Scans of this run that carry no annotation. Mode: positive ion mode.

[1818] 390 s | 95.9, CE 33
# 60-100%
94.9 95.9

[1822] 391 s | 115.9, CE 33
# 60-100%
83.9 116.0
# 5-25%
96.9
# 0-5%
86.9 97.9

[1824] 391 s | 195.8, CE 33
# 60-100%
163.9
# 0-5%
181.7

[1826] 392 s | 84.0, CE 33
# 60-100%
83.8

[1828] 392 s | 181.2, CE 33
# 60-100%
133.9
# 25-60%
133.0
# 5-25%
135.0 149.0 161.9 163.0
# 0-5%
132.1 164.0

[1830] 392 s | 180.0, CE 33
# 60-100%
132.9 134.0 163.0
# 5-25%
131.9 134.9 147.0 148.0 151.0 152.1 161.1 162.2
# 0-5%
123.0 180.1

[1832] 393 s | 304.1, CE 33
# 60-100%
286.8
# 5-25%
199.2
# 0-5%
285.4

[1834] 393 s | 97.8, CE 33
# 60-100%
98.0
# 0-5%
68.9

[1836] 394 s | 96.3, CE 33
# 60-100%
95.9
# 25-60%
94.9

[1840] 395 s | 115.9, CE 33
# 60-100%
83.9 115.8
# 5-25%
96.9
# 0-5%
83.1 86.9 87.9

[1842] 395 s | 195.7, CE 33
# 60-100%
163.8
# 5-25%
181.7

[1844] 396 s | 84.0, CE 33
# 60-100%
83.9

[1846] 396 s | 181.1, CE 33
# 60-100%
133.1 134.0
# 25-60%
163.1
# 5-25%
135.0 149.0 162.1
# 0-5%
132.2 164.2

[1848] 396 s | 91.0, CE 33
# 60-100%
89.9
# 5-25%
90.9

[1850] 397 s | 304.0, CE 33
# 60-100%
286.8
# 5-25%
199.0 286.2

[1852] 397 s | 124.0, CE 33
# 60-100%
106.9 124.0
# 5-25%
67.8 94.9 106.1
# 0-5%
56.9

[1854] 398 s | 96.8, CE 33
# 60-100%
97.0
# 0-5%
69.0

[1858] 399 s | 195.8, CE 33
# 60-100%
163.9
# 0-5%
162.9 181.7

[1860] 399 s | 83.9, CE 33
# 60-100%
83.9

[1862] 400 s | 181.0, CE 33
# 60-100%
134.0
# 25-60%
133.0 163.1
# 5-25%
135.0 149.0 162.0
# 0-5%
132.0 160.9 164.0

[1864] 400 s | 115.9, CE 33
# 60-100%
83.8 115.9
# 5-25%
96.9
# 0-5%
86.8 87.9 97.9

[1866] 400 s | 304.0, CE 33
# 60-100%
286.8
# 5-25%
199.1
# 0-5%
111.1 286.0

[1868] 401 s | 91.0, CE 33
# 60-100%
90.8
# 0-5%
55.0 61.0 71.9 72.9 78.9

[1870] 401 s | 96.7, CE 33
# 60-100%
97.0
# 25-60%
95.8

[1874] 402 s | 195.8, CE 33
# 60-100%
163.9
# 5-25%
163.1
# 0-5%
181.6

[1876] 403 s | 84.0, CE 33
# 60-100%
83.8

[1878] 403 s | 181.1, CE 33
# 60-100%
133.0 134.0
# 25-60%
163.0
# 5-25%
135.0 148.9 161.9
# 0-5%
132.0 160.9 164.0

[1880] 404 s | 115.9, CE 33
# 60-100%
83.8 115.9
# 5-25%
96.9
# 0-5%
83.2 86.8 87.9 98.1

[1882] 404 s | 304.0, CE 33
# 60-100%
286.8
# 5-25%
199.1
# 0-5%
285.3

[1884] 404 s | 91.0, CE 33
# 60-100%
90.9
# 0-5%
61.9 72.9

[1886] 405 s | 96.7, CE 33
# 60-100%
96.9
# 0-5%
69.0

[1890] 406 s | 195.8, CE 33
# 60-100%
163.8
# 5-25%
163.1
# 0-5%
177.1 178.0 182.0

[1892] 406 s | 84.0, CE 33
# 60-100%
83.9

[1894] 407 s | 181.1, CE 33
# 60-100%
133.0 133.9
# 25-60%
163.0
# 5-25%
135.0 148.9 162.0
# 0-5%
132.1 160.8 163.9

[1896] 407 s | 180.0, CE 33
# 60-100%
133.0 163.0
# 25-60%
132.1 134.0 162.2
# 5-25%
135.1 147.0 150.9 152.1 161.1
# 0-5%
123.0 144.9 147.9 180.1

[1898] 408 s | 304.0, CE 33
# 60-100%
287.0
# 5-25%
199.1 286.3
# 0-5%
111.0 198.5 285.5

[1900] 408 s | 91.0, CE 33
# 60-100%
89.9
# 25-60%
91.0

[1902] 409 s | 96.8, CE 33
# 60-100%
96.9
# 0-5%
55.0 69.0 78.8

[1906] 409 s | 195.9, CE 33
# 60-100%
164.0
# 5-25%
163.1
# 0-5%
177.1 178.1 181.7

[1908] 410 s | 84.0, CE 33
# 60-100%
83.8

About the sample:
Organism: Nicotiana tabacum
Method: LC-MS positive ion mode, Thermo LTQ
Material: leaf
Strain: White Burley
Study: M-CMV infected Nicotiana tabacum
